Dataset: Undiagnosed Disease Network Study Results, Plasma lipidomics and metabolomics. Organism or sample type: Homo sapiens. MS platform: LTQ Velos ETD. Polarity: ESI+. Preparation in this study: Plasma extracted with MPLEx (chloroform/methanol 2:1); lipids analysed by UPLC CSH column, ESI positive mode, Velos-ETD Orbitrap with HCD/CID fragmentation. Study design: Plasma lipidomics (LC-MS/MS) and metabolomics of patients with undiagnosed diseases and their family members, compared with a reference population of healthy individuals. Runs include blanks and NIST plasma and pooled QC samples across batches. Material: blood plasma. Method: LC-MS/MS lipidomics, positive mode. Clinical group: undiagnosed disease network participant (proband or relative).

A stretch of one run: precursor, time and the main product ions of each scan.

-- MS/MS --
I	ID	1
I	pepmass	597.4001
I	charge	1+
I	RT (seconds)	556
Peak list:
203.2159;23,
219.1611;1000,
319.2694;67,
524.2947;43,
537.1456;20,
539.5167;22,
561.2914;49,
578.5247;23,
579.5204;179,
580.3234;163

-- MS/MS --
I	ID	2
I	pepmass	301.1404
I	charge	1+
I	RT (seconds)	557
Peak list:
99.0755;32,
168.0806;55,
188.1371;49,
205.2022;34,
213.0033;30,
217.1703;62,
229.1852;80,
242.9428;41,
245.1776;82,
254.9172;29,
257.0901;66,
259.1380;165,
259.9503;35,
265.1312;206,
277.9612;38,
282.2217;298,
283.2539;1000,
284.3111;346

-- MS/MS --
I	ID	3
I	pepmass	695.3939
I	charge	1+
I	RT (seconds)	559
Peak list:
117.1469;35,
119.1305;39,
164.9188;49,
184.0729;1000,
185.0761;121,
199.0093;34,
212.0127;36,
307.2635;91,
309.2803;57,
311.2935;58,
353.1865;132,
465.2351;46,
542.2291;68,
581.2795;268,
600.3397;34,
637.3401;833,
676.3726;42,
695.3848;301

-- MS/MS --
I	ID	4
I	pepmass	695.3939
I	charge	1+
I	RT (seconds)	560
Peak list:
184.1707;30,
309.2961;25,
555.0931;20,
581.6749;36,
613.1783;47,
634.4200;43,
635.2761;80,
636.4368;34,
637.3520;1000,
676.7461;30,
677.4302;99,
678.4569;77,
695.3858;177

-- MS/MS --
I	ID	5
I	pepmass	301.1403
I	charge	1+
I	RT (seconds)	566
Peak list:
86.9400;41,
138.1350;46,
169.1088;48,
171.1897;212,
186.9713;77,
214.9486;125,
233.0128;83,
240.0331;42,
240.9660;170,
242.9845;93,
245.1506;164,
259.1109;44,
259.8690;38,
277.7847;45,
282.2116;126,
283.2614;1000,
284.2944;526

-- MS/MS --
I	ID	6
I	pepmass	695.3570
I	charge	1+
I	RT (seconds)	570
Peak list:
308.2277;45,
395.0925;54,
575.6245;44,
579.0959;51,
610.3369;92,
612.7675;58,
613.5129;162,
619.4658;58,
621.4563;48,
635.4785;200,
637.4388;1000,
651.8741;54,
659.4481;54,
664.5588;56,
665.5366;42,
676.4439;41,
677.4577;366,
678.4692;141

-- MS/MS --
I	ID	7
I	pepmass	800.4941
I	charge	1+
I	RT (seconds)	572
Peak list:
470.0754;341,
529.1804;193,
666.4573;215,
715.2759;855,
718.2950;463,
719.2181;388,
726.6429;453,
727.3810;250,
739.6497;219,
740.6403;925,
741.5545;381,
742.6101;636,
764.4399;467,
781.6405;391,
782.6458;897,
783.5641;300,
790.0166;510,
790.6713;1000

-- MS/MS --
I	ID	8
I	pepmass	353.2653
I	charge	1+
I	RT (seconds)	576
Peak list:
123.0633;109,
197.0783;100,
211.1380;83,
219.2070;103,
239.2571;121,
241.2707;84,
261.1491;138,
265.0689;133,
291.3545;89,
293.2586;94,
295.0449;110,
306.2303;106,
311.7896;110,
317.3800;179,
321.3719;93,
322.8935;165,
335.3251;1000,
336.3728;120

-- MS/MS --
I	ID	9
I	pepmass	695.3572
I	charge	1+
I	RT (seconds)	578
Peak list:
309.3079;125,
456.9767;88,
567.0886;352,
592.0618;124,
613.3937;101,
621.5347;125,
632.2845;117,
634.6841;140,
635.3859;325,
636.6003;229,
637.3875;934,
639.3409;91,
651.1511;95,
659.3712;177,
666.6870;103,
669.8485;149,
677.3535;1000,
678.4829;510

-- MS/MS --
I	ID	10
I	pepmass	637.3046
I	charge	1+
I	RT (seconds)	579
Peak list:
336.9841;62,
393.0683;197,
413.0207;26,
469.1819;46,
525.1675;88,
577.2860;20,
581.2625;1000,
619.2800;39,
628.9634;113

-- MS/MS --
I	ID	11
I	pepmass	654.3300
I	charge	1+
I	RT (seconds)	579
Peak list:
99.0259;33,
164.9207;44,
284.8718;21,
309.2785;54,
310.2819;55,
311.2840;31,
329.0970;88,
330.0999;82,
352.9985;24,
374.1900;23,
409.0627;85,
410.0658;78,
486.0957;31,
541.1572;158,
542.1599;470,
597.2180;138,
598.2224;1000,
637.3039;68

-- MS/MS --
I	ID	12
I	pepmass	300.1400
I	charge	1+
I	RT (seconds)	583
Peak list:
72.0469;25,
140.0908;21,
223.0511;24,
225.1886;87,
227.1233;25,
240.1555;126,
241.0895;25,
241.8588;51,
257.9766;67,
262.2611;22,
265.2804;105,
282.3245;99,
283.2809;1000

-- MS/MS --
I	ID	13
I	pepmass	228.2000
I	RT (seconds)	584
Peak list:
129.1023;23,
151.1463;28,
175.1170;401,
193.1340;922,
210.1290;141,
211.1302;1000

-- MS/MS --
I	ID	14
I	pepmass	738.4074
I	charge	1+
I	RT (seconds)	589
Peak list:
191.1430;19,
213.1250;117,
530.2622;10,
532.2778;5,
548.2730;212,
738.4075;1000

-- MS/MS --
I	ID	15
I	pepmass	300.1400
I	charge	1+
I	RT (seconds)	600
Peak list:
188.0503;44,
193.0870;20,
198.2129;105,
201.1135;34,
214.8655;34,
228.1742;76,
239.9203;86,
241.8666;40,
244.9656;54,
258.1807;75,
258.9345;42,
264.2763;110,
276.8660;21,
282.2090;510,
283.3330;1000,
285.0271;56

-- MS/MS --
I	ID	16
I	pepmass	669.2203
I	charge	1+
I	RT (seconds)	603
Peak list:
146.9280;628,
164.9202;1000,
210.1011;655,
224.8839;847,
264.7492;705,
340.6935;858,
369.1828;822,
481.9056;749,
526.8259;905,
534.4766;721,
536.4900;979,
633.2166;880,
665.5209;760

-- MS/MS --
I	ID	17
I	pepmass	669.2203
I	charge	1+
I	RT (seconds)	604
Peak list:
371.1588;120,
493.3191;129,
584.0649;119,
587.1812;577,
593.1791;219,
609.0837;418,
610.7784;345,
611.5739;569,
613.5179;433,
632.7379;108,
633.5845;184,
637.4695;449,
650.6848;221,
651.5031;1000,
652.4095;204,
654.1868;104,
659.8308;328,
660.5861;279

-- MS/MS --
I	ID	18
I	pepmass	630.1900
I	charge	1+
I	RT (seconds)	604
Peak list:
207.0344;124,
223.0008;413,
223.9915;103,
225.1047;304,
355.1651;100,
356.9923;327,
371.0500;415,
372.0759;357,
373.0524;1000,
445.0469;106,
446.2624;126,
447.1780;526,
527.2087;92,
571.3493;181,
595.0283;644,
611.5887;189,
612.4656;496,
613.1797;316

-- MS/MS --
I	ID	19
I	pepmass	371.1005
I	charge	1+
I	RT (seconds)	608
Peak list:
133.0860;25,
149.0445;55,
266.9987;1000,
268.9782;21,
281.0508;111,
285.0094;766,
299.0619;42,
310.3100;421,
339.0378;39,
354.3367;77,
355.0698;901

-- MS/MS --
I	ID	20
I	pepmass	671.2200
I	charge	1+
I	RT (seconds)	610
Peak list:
283.3561;327,
444.5213;295,
536.4142;385,
544.7858;199,
551.3029;179,
556.3736;331,
571.3502;249,
573.2621;235,
586.5215;220,
589.2471;558,
590.1595;190,
611.4001;784,
613.0057;733,
635.3356;358,
652.8117;267,
653.4578;1000,
654.3218;602,
662.0989;346

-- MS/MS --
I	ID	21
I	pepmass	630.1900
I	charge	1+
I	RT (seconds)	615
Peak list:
223.0956;328,
225.0513;192,
355.0636;173,
357.0621;207,
371.0256;536,
372.0635;423,
373.0104;863,
415.2989;164,
445.0044;166,
446.1549;167,
447.1697;401,
548.5589;197,
572.4055;145,
593.4565;144,
595.1904;678,
611.4572;233,
612.5497;1000,
613.4409;285

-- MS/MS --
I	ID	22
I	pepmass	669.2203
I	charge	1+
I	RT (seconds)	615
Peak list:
92.9184;997,
94.8549;827,
103.0598;855,
118.0211;815,
139.1557;819,
166.8079;930,
207.7895;831,
231.2119;867,
279.1744;1000,
296.9824;980,
343.0708;792,
446.7804;824,
447.7238;858,
529.2741;903,
541.7131;862,
623.4808;901

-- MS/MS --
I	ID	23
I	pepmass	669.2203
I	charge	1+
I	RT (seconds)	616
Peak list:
311.3513;201,
447.1593;235,
536.6139;252,
571.6004;171,
583.7703;217,
587.6053;279,
593.3133;169,
608.5439;388,
609.4907;269,
610.6440;229,
611.4738;927,
613.2469;417,
637.4086;209,
650.7965;494,
651.8071;1000,
652.5634;272,
653.1656;260,
660.4173;464

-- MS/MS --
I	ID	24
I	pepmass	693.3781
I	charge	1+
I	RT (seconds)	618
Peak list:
101.1299;55,
184.0729;313,
197.9232;68,
223.8078;51,
253.1021;50,
263.7526;54,
267.2142;50,
283.2592;55,
459.5633;52,
460.7791;53,
674.3778;251,
675.3781;79,
681.6079;58,
693.3839;1000

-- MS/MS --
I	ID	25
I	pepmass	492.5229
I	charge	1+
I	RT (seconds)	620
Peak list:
114.9798;47,
132.0065;160,
132.9905;21,
156.0065;113,
173.0329;1000,
434.4708;123,
492.5240;38

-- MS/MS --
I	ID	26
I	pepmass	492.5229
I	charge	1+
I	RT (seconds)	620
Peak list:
114.9760;90,
131.9797;113,
155.9684;114,
172.9999;1000,
434.4716;379,
474.3855;22

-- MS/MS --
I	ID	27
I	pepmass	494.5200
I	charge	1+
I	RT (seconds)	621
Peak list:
116.9752;46,
132.0065;35,
134.0020;163,
134.9860;26,
156.0066;26,
158.0020;110,
173.0332;220,
174.0381;42,
175.0283;1000,
435.4724;27,
436.4666;127,
494.5194;33

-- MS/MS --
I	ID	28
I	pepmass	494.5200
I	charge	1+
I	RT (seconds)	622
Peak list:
114.9546;39,
116.9318;98,
131.9214;39,
133.9601;112,
155.9812;35,
157.9763;118,
173.0096;341,
174.0061;137,
174.9699;1000,
175.9701;20,
434.3922;26,
435.4422;209,
436.4011;405,
476.3730;20

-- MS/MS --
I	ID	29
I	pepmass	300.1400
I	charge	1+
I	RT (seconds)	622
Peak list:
144.9229;38,
199.0857;77,
240.2892;69,
241.0279;97,
242.1060;42,
246.1227;63,
256.1654;55,
259.2238;111,
281.2229;52,
282.1138;139,
283.3326;1000

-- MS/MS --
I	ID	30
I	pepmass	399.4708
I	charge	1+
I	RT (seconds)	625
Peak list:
129.0979;73,
199.1883;145,
243.0794;39,
255.2487;330,
273.2254;70,
296.3342;40,
299.1497;985,
300.2484;36,
301.2650;38,
311.2928;648,
311.9266;34,
339.2447;77,
343.2339;60,
353.3261;87,
357.3863;100,
358.4352;1000,
381.3178;237,
382.2994;47

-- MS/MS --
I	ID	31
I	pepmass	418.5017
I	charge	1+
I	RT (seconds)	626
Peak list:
161.0991;36,
179.0794;98,
180.0936;69,
358.4287;1000,
359.3792;88,
362.1405;46,
376.4283;187,
377.4023;133,
400.3710;34,
401.2814;24

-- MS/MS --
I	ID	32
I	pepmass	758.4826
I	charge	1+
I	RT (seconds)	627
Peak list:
154.0545;60,
184.0730;1000,
191.1406;74,
192.7984;55,
193.2488;63,
197.0283;74,
219.1748;72,
221.0839;105,
254.2016;81,
281.0508;204,
341.0177;125,
359.0288;65,
443.9724;65,
470.7120;71,
475.3127;59,
481.7140;65,
495.1083;63,
585.0317;61

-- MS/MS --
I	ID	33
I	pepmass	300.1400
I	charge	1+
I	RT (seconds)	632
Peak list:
100.0762;45,
106.0459;211,
153.1898;155,
154.9878;37,
222.1978;179,
236.9449;267,
240.0574;730,
240.9225;110,
257.9456;189,
258.9659;143,
265.2845;138,
282.1808;1000,
283.2400;600

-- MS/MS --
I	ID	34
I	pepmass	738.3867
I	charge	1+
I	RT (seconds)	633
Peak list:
229.1156;22,
548.2482;1000,
678.2976;55,
679.5720;20,
680.3992;51,
719.7487;34,
720.5593;50,
721.4355;110

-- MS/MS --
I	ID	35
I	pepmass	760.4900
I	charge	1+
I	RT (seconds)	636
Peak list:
183.9954;299,
281.0736;297,
282.1140;142,
283.0328;144,
505.0800;322,
547.2328;442,
609.5316;144,
675.3374;379,
678.4799;301,
679.0856;151,
700.5172;302,
701.5574;290,
702.5446;407,
723.9730;224,
725.6517;193,
730.4569;304,
742.4518;479,
743.5297;1000

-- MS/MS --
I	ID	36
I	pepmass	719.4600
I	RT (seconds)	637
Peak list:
184.0051;567,
185.0406;39,
191.1862;58,
309.3394;44,
329.2753;42,
413.2581;161,
533.4780;25,
534.3024;38,
635.4502;29,
636.5300;92,
637.5166;50,
645.4622;63,
646.4486;169,
659.4650;78,
661.3343;98,
683.4264;38,
700.9228;62,
702.2986;1000

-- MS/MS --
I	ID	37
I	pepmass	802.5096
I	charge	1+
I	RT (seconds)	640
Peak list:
283.2673;393,
517.2783;491,
518.2081;487,
536.6290;526,
647.4588;312,
648.4800;322,
717.4442;996,
719.5413;464,
720.5927;394,
734.6534;374,
741.5426;484,
742.4467;836,
743.5805;633,
744.4270;345,
746.4516;385,
783.8220;788,
784.6367;1000,
785.6320;730

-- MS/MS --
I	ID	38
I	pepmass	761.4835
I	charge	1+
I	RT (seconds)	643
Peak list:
203.1235;79,
219.1144;1000,
520.1380;30,
576.1073;55,
632.3928;57,
688.2556;143,
701.2233;29,
703.1228;29,
743.0389;43,
744.3277;243

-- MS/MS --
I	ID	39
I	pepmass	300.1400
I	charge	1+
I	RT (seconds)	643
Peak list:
119.0587;187,
123.0665;182,
164.0667;217,
182.1590;94,
198.8748;108,
238.2023;165,
240.0855;940,
240.8018;89,
244.2327;408,
254.3091;362,
257.2797;192,
258.1739;49,
259.0867;838,
268.0865;243,
282.0948;363,
283.0839;1000,
289.8534;408

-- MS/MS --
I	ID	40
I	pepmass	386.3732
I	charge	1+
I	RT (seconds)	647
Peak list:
165.1905;85,
208.0953;100,
254.1245;79,
255.1563;86,
280.1837;72,
304.9872;74,
323.0474;99,
325.6552;247,
328.0699;79,
329.0555;109,
341.1559;83,
343.0487;130,
346.2531;105,
351.1406;76,
358.2312;81,
368.3231;1000,
369.2814;528,
373.0201;137

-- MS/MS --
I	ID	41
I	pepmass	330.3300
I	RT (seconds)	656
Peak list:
311.3405;120,
312.3084;1000,
313.2909;602

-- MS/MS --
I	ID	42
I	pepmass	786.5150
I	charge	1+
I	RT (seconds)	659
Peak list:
129.1135;39,
149.0355;41,
164.9198;53,
184.0730;1000,
204.8152;42,
219.1743;175,
309.2779;67,
310.2817;49,
311.2948;135,
350.1699;187,
433.9187;41,
533.4189;34,
542.7691;45,
606.1595;39,
690.9872;43,
722.3218;34,
740.7329;35,
762.9221;45

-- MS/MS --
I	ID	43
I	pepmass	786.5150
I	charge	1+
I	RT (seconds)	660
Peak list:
184.1743;226,
311.3183;188,
350.1929;436,
568.2844;1000,
688.7332;76,
701.2966;145,
704.3616;206,
705.2650;163,
726.3225;175,
727.4771;118,
728.5099;312,
729.4031;161,
730.6263;136,
750.2523;164,
751.3659;95,
767.6853;237,
768.5213;323,
769.5109;421

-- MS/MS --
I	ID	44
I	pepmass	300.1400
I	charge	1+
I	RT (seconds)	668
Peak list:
92.8917;51,
114.1527;128,
119.1091;115,
144.9226;59,
200.1750;39,
214.9003;54,
225.0789;47,
240.0373;520,
241.0637;49,
244.2870;58,
256.9052;43,
259.0480;421,
265.3265;55,
270.1858;110,
272.2674;64,
282.3490;513,
283.2255;1000,
292.1833;108

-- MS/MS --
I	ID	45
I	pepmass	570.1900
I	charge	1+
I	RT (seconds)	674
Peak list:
173.1736;24,
210.1524;26,
338.2217;171,
339.2714;244,
340.2371;73,
371.2371;137,
429.2943;28,
430.3228;77,
431.3228;107,
432.3478;44,
459.3400;32,
476.3320;212,
477.3642;1000,
478.3543;305,
536.4012;24,
551.3675;123,
552.4118;109,
553.4128;232

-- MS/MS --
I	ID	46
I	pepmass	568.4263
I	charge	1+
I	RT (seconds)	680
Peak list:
209.1760;20,
338.3070;328,
429.3715;42,
430.3451;102,
458.3456;32,
476.3656;1000,
550.4905;75,
551.5090;31

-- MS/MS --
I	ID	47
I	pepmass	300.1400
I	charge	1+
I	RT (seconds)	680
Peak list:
142.0054;20,
168.2194;31,
171.1316;80,
186.1483;142,
212.2307;196,
220.0648;76,
225.8662;94,
240.1263;519,
241.9689;30,
247.2264;78,
258.2256;234,
259.0841;378,
262.1069;36,
266.2419;77,
281.1589;92,
282.0916;545,
283.1591;1000

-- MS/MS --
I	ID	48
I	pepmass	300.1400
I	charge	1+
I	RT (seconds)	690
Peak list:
83.0993;75,
110.1025;132,
159.1169;195,
173.2155;39,
217.9576;102,
228.1644;68,
229.2055;40,
237.1892;62,
240.1617;529,
241.2595;129,
249.1306;23,
256.2481;78,
258.2361;87,
259.1494;44,
265.0505;85,
282.2481;1000,
284.1045;228

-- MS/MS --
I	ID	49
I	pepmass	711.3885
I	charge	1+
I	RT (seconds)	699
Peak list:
90.0427;41,
126.8338;44,
148.9701;51,
227.2042;47,
353.1893;159,
369.1819;63,
383.1963;106,
391.1058;182,
447.1688;710,
603.6763;50,
609.6206;61,
653.3359;1000

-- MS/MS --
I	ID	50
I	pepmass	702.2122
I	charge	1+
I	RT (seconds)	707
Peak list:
149.0451;79,
199.9594;39,
204.1302;40,
223.0637;344,
225.0450;56,
266.9986;169,
277.9079;48,
281.0508;353,
285.0109;121,
299.0603;105,
341.0177;414,
355.0698;1000,
359.0293;162,
371.0978;61,
371.3044;43,
429.0877;98,
522.9378;36,
619.3959;51

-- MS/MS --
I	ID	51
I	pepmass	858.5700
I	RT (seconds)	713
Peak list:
640.3975;146,
704.8361;100,
752.9217;67,
773.4033;107,
776.3541;180,
777.1188;89,
798.4394;289,
799.6234;135,
800.4240;107,
801.4562;266,
802.5333;1000,
822.5320;159,
838.5336;98,
839.7152;85,
840.6654;109,
841.5148;167,
850.3052;122,
858.5684;482

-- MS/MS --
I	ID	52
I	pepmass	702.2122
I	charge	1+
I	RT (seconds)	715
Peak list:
149.0439;63,
157.9016;51,
190.7926;54,
195.9513;56,
223.0630;262,
262.2717;52,
266.9994;132,
281.0508;403,
285.0069;98,
299.0605;124,
341.0166;381,
355.0695;1000,
359.0295;142,
429.0903;130,
442.9709;54,
583.9682;51,
593.8247;56,
632.3083;53

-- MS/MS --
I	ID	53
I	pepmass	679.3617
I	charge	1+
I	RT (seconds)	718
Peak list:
256.1744;119,
307.3585;88,
512.3087;98,
562.7174;103,
567.2247;124,
593.5532;104,
595.1253;155,
609.1383;247,
619.5262;99,
620.8248;172,
621.5545;263,
635.1512;198,
643.3274;211,
644.8578;118,
660.7067;279,
661.5229;676,
662.4678;1000,
676.8777;138

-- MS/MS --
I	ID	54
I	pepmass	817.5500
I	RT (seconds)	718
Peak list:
219.1006;81,
576.1873;843,
631.4279;98,
632.2755;1000,
688.2488;212,
800.5748;53

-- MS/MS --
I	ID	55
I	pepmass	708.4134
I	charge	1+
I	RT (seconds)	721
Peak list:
176.9716;24,
233.1941;31,
411.2914;45,
438.4999;36,
484.4766;39,
490.1586;65,
510.2919;31,
547.7280;37,
603.5419;81,
621.3611;260,
622.3320;1000,
650.4213;34,
667.4649;30,
672.7366;30,
689.5381;45,
690.7002;148,
691.6271;91,
705.2275;43

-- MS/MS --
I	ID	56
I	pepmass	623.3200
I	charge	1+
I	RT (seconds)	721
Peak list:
147.1167;89,
148.1201;42,
189.1638;30,
223.0520;23,
239.0466;29,
244.9974;84,
295.1092;47,
296.1125;38,
321.0287;43,
322.0316;25,
377.0913;89,
378.0948;78,
433.1541;495,
434.1570;759,
435.1596;112,
510.1865;27,
566.2514;35,
623.3166;1000

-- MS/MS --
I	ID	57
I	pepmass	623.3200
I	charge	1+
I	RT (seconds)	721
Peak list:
271.2904;104,
272.2873;124,
279.1487;74,
335.2348;96,
336.2539;127,
352.2454;67,
377.1398;85,
378.1509;83,
433.2505;567,
434.2177;808,
435.1879;153,
454.1561;95,
509.2505;126,
510.2511;421,
511.1981;134,
565.3357;147,
566.3143;1000,
567.2927;393

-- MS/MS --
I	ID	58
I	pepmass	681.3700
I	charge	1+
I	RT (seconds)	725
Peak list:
297.3091;23,
377.8409;23,
475.2815;50,
499.9402;36,
500.6612;38,
565.5215;29,
608.1194;25,
621.0911;235,
622.2963;1000,
625.1413;148,
639.4409;278,
658.2511;65,
663.4492;77,
664.5679;57,
667.8986;33,
672.9554;71,
681.3738;211

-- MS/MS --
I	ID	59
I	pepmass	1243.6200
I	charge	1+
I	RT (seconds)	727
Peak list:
433.1925;27,
510.0745;21,
621.2378;501,
622.2599;1000,
623.3636;613

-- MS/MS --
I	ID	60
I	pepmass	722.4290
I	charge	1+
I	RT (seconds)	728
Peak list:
184.0500;154,
397.2997;39,
541.2127;36,
605.1118;39,
621.3753;62,
638.1153;75,
639.4072;137,
661.3198;43,
662.2890;87,
663.5956;38,
665.2056;64,
678.7560;34,
681.2634;77,
687.4035;47,
703.7705;68,
704.7109;148,
705.4944;1000,
714.2015;316

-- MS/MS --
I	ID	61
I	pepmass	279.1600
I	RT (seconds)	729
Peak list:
149.0306;271,
167.0999;145,
187.1398;62,
193.1236;25,
197.1870;28,
205.0485;1000,
215.1602;202,
223.0467;405,
225.0223;22,
261.2959;40

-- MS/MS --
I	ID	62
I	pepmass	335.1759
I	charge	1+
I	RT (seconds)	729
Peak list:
193.0233;26,
205.0355;48,
213.1302;67,
215.1731;76,
223.0560;231,
231.0949;21,
243.2258;491,
253.1937;32,
255.2552;36,
271.1843;329,
277.1516;80,
279.0687;1000,
281.1318;95

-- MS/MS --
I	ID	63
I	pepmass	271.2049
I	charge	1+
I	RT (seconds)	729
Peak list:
131.0325;26,
159.0687;419,
173.1463;22,
187.2009;20,
211.0945;38,
213.1329;42,
215.1255;1000,
241.2026;21

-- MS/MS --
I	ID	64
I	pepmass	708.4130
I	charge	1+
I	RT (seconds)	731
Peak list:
235.0991;39,
277.1643;192,
403.0409;194,
444.0336;67,
519.5013;115,
545.0983;58,
550.1726;90,
621.3864;346,
622.4169;1000,
625.6016;183,
626.8539;68,
641.8560;122,
648.4331;233,
650.2736;44,
660.6750;104,
689.5153;165,
691.1012;498,
691.9210;87

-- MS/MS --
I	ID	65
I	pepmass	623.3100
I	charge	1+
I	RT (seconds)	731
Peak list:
147.1167;70,
148.1200;34,
189.1644;18,
223.0513;21,
239.0471;18,
244.9974;57,
245.9990;17,
279.1148;18,
295.1095;25,
321.0291;24,
377.0911;62,
378.0941;62,
433.1537;341,
434.1567;541,
435.1588;134,
510.1840;23,
566.2507;24,
623.3164;1000

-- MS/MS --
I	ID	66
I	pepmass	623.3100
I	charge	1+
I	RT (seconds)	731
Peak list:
241.2193;48,
242.1914;54,
271.1938;59,
272.2027;99,
273.2149;49,
280.1933;45,
335.1523;70,
336.1176;118,
337.1154;79,
433.1007;213,
434.1253;309,
435.1057;52,
509.2116;50,
510.1966;225,
511.1930;347,
565.2547;56,
566.2451;482,
567.2295;1000

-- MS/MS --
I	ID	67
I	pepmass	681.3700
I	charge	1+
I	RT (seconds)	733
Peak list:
262.2931;211,
263.2908;57,
273.7353;95,
414.2009;45,
471.7357;74,
500.6080;193,
502.5005;122,
518.4531;104,
546.7673;112,
603.0605;54,
621.3102;396,
622.3617;811,
625.2581;114,
639.3026;260,
645.2101;90,
663.5591;144,
664.4875;69,
673.0341;1000

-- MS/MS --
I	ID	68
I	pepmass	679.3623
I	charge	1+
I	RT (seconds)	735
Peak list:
184.1678;46,
265.1170;21,
299.1718;50,
512.6809;93,
530.5217;73,
533.1904;215,
539.0746;49,
546.7157;81,
549.6883;64,
567.3414;42,
591.3486;166,
594.4468;23,
620.6091;50,
621.3618;49,
625.3674;78,
661.5078;711,
662.5883;1000

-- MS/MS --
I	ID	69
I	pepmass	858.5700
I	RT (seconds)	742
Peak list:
463.8474;194,
534.5884;216,
560.3294;190,
760.7415;166,
773.2734;547,
776.4139;604,
777.3628;273,
798.4774;1000,
799.5691;299,
800.6366;281,
802.5490;205,
814.2836;177,
815.0565;249,
822.4669;146,
828.6053;186,
840.5277;746,
841.5681;762,
850.0045;232

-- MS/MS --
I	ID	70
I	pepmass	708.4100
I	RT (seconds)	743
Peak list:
338.2844;96,
538.2075;87,
565.1115;95,
571.2631;159,
621.5268;182,
622.5855;299,
623.5193;288,
625.5645;138,
626.4865;256,
634.5526;104,
647.5507;234,
648.7283;380,
652.3843;83,
663.7327;122,
673.5792;95,
690.6355;354,
691.4586;1000,
700.0535;85

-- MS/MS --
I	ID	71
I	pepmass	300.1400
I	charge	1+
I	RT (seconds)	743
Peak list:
107.0154;40,
114.0323;41,
115.1141;150,
120.0560;24,
148.9748;30,
214.9307;89,
237.0089;43,
238.0865;72,
240.1618;1000,
241.1061;144,
259.1857;170,
260.1642;134,
265.2596;40,
271.9055;31,
277.0480;38,
281.0336;163

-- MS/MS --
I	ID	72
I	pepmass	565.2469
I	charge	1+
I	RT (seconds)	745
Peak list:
215.2335;41,
241.1473;51,
271.1752;106,
279.0972;63,
335.1220;189,
453.1140;68,
503.3475;27,
505.0724;88,
507.2808;62,
509.1672;1000,
546.8470;65,
547.4662;209,
548.3741;156

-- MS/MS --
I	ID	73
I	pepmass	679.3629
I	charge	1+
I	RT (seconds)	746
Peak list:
175.1019;40,
291.2527;66,
309.3062;186,
343.0377;33,
374.1013;53,
459.2774;48,
550.5072;45,
560.8975;45,
577.4671;35,
593.5717;48,
602.8270;37,
618.2796;96,
619.3705;164,
621.2253;382,
653.5676;40,
661.4957;419,
662.4739;1000,
670.8128;107

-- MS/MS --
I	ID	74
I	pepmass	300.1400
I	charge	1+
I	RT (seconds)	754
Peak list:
194.1921;186,
200.0990;65,
204.2568;89,
239.8725;420,
240.9686;286,
242.1602;312,
243.0583;73,
255.2708;86,
259.1227;506,
265.1543;140,
282.2476;1000,
283.2166;825
